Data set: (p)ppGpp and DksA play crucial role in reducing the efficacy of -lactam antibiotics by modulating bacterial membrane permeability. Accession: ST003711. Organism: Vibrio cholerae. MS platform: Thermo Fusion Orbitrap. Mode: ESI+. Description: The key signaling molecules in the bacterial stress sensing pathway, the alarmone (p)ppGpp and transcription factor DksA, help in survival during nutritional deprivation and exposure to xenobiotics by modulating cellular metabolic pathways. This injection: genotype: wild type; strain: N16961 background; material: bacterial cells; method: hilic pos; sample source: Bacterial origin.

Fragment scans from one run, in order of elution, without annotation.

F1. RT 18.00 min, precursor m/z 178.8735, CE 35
87.0242 41
88.0219 100
91.1145 52
178.8739 100

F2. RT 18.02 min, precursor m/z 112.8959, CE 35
65.0504 20
112.8960 100

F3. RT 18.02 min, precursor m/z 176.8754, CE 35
98.9756 35
137.0389 18
173.1230 18
176.8760 100

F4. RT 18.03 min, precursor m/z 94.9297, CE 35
56.9203 33
57.8989 33
60.8868 34
94.9299 100

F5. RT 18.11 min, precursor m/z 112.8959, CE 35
87.9564 25
101.8851 24
112.8961 100

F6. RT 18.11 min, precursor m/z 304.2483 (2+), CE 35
55.0545 2
63.9275 2
69.0703 62
83.0858 4
111.1173 100
112.8961 5
114.8931 3
161.9206 2
199.1699 28
219.5558 2

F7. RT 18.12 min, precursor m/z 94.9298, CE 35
57.0280 34
74.0524 30
74.0840 28
84.8758 28
94.9300 100

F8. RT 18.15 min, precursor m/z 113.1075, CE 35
107.0237 7
107.9682 7
113.1077 100

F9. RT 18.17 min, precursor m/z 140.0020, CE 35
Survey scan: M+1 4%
56.9651 15
69.0339 100
97.0650 12
112.0394 10

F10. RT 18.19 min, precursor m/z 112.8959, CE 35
51.0611 26
95.0610 29
112.8960 100

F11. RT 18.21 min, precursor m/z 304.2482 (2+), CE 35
55.0545 4
69.0703 64
83.0856 3
108.1350 2
111.1173 100
112.8960 5
147.8710 2
190.1263 2
199.1698 24
405.9483 2

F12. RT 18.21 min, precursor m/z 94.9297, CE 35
50.9060 26
54.0418 24
59.0664 26
64.0387 22
94.9299 100

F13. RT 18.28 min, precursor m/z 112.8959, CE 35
60.0187 26
79.0669 27
83.9153 30
90.0410 26
101.0590 26
112.8961 100

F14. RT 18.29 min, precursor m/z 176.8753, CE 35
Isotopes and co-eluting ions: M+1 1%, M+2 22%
62.0298 12
97.9197 10
98.9758 14
110.0281 12
120.9505 10
149.1148 10
176.8759 100

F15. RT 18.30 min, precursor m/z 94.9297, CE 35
75.9034 37
87.8899 35
94.9299 100

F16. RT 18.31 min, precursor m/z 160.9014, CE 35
57.9526 54
61.9266 53
125.0393 55
160.9021 100

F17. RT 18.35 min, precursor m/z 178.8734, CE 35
67.9562 49
88.0216 69
108.0740 62
151.8220 51
178.8738 100

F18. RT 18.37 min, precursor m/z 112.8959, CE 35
68.0826 33
70.0655 39
71.0401 36
111.0813 35
112.8960 100

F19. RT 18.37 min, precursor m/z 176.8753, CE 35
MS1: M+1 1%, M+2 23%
51.9566 10
56.0064 9
95.9972 9
96.8555 11
103.9474 10
110.0717 13
116.9866 10
176.8760 100

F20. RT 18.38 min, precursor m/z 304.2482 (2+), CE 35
55.0545 3
69.0703 61
76.7061 2
83.0859 3
111.1173 100
112.8961 5
114.8935 4
173.5467 4
199.1699 21
274.3853 2

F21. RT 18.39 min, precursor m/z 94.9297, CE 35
57.9492 33
78.0985 30
94.9299 100

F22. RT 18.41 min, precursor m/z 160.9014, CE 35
54.2297 52
55.8537 48
65.4000 41
68.5862 42
71.5829 43
82.9092 45
88.3983 53
97.7799 54
98.5074 44
160.9017 100

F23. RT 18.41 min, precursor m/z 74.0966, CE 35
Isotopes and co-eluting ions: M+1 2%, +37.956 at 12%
56.0496 8
74.0968 100

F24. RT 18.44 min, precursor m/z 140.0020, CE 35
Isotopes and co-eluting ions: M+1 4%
69.0339 100
83.0495 14
98.9756 23
132.1211 11

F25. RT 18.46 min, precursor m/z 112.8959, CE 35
53.6225 25
68.1952 26
73.7825 26
112.8960 100

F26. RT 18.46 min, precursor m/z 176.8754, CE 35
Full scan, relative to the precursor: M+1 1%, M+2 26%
98.9758 28
104.9894 11
163.1698 14
176.8759 100

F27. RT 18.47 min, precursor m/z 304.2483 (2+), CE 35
55.0545 2
69.0703 64
81.3361 2
111.1173 100
112.8962 5
114.8932 2
173.5458 6
199.1698 24
312.2821 2
313.1657 2

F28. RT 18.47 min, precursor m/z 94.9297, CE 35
94.0656 100
94.9299 32
95.0608 25
95.0689 19

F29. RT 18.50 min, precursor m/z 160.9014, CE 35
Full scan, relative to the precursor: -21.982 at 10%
51.0751 43
56.3011 33
78.6572 37
80.8113 36
110.6973 38
160.9019 100

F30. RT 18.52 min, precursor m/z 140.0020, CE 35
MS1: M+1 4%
69.0339 100
70.0371 12
97.0652 13
113.9841 11

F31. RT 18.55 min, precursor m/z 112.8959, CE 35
70.0654 31
84.0810 50
85.9519 24
112.8962 100

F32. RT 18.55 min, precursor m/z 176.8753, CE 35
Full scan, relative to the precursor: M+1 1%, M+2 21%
88.0227 11
98.9761 11
99.0283 12
163.1011 13
176.8759 100

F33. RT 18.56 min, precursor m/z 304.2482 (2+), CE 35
51.4553 2
55.0829 2
64.8477 2
69.0703 62
98.8204 2
111.1173 100
112.8960 7
114.8934 3
173.5460 4
199.1698 26

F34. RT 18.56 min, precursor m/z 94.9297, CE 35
94.0656 100
94.9299 21
95.0607 31
95.0687 10

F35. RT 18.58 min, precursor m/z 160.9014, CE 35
87.0443 54
116.0707 54
120.1020 41
153.8828 44
154.0877 50
160.9020 100

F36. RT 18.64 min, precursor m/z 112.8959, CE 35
65.0932 26
70.0654 34
84.8977 27
112.8959 100

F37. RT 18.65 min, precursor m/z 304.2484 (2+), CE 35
55.0546 4
69.0703 64
108.4242 2
111.1173 100
112.8965 7
114.8939 3
118.3998 2
199.0839 2
199.1700 23
227.8793 2

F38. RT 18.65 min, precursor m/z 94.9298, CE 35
64.9611 51
94.9299 100

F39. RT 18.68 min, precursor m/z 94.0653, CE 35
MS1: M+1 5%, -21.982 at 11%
53.0389 8
53.3176 4
62.4994 4
66.0206 5
73.8682 5
85.6046 4
89.7956 4
94.0656 100

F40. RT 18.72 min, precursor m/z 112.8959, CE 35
61.0878 26
112.8961 100

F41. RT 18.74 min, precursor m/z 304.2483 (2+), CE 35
55.0544 5
57.4641 2
69.0703 62
111.1173 100
112.8960 8
114.8933 3
199.1700 24
392.6871 2
427.7840 2
444.7393 2

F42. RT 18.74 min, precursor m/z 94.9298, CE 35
67.0546 30
94.9299 100

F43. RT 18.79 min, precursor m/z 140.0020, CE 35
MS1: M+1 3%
69.0339 100
83.0495 15
96.0055 12

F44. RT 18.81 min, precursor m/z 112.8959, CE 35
76.9493 22
76.9949 25
112.8960 100

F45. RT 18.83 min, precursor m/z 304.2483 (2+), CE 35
55.0545 4
69.0703 67
71.0495 2
79.8026 2
84.3066 2
111.1173 100
112.8962 7
114.8933 4
199.1698 26
228.4667 3

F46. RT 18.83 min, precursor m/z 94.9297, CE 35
65.0650 28
94.9299 100

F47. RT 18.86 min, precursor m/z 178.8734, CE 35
81.9472 39
88.0218 59
88.1042 41
112.0558 34
178.8738 100

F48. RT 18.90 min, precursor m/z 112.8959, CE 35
84.0809 31
88.8991 22
96.9965 25
112.8960 100

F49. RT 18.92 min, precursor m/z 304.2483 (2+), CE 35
55.0545 5
69.0703 62
71.0494 2
83.0858 3
111.1173 100
112.8960 4
114.8933 3
173.5356 3
199.1700 24
398.2843 2

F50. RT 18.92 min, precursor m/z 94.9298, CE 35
52.9378 57
83.9555 63
94.9298 100

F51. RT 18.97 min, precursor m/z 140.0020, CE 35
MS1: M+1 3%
69.0339 100
77.9868 12

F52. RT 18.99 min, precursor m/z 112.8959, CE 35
81.1031 24
90.0168 24
112.8961 100

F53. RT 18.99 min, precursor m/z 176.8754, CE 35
52.7513 12
53.5282 12
103.4426 12
111.0794 16
111.5249 12
115.5076 12
116.9862 17
118.4409 12
173.5355 49
176.8760 100

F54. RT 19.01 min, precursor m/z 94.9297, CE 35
59.9795 37
70.9987 39
79.9837 40
94.9297 100

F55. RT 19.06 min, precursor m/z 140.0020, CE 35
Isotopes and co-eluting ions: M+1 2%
69.0339 100
97.0651 12
115.0039 9

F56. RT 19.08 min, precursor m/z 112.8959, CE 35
62.9791 28
70.0524 31
84.0810 36
89.8872 34
112.8959 100

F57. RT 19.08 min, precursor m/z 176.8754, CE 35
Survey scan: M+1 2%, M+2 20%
52.9633 12
65.0343 12
84.0082 12
98.9756 16
101.0603 14
111.9038 11
153.9895 12
176.8757 100

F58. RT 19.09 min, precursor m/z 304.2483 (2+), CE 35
55.0545 4
69.0703 67
71.0494 2
83.0859 3
94.9301 3
111.1173 100
112.8961 6
114.8934 2
173.5468 3
199.1700 25

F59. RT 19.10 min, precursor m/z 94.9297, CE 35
55.0625 49
74.0851 47
94.9299 100

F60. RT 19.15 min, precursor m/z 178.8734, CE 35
88.0217 77
89.0884 42
178.8738 100
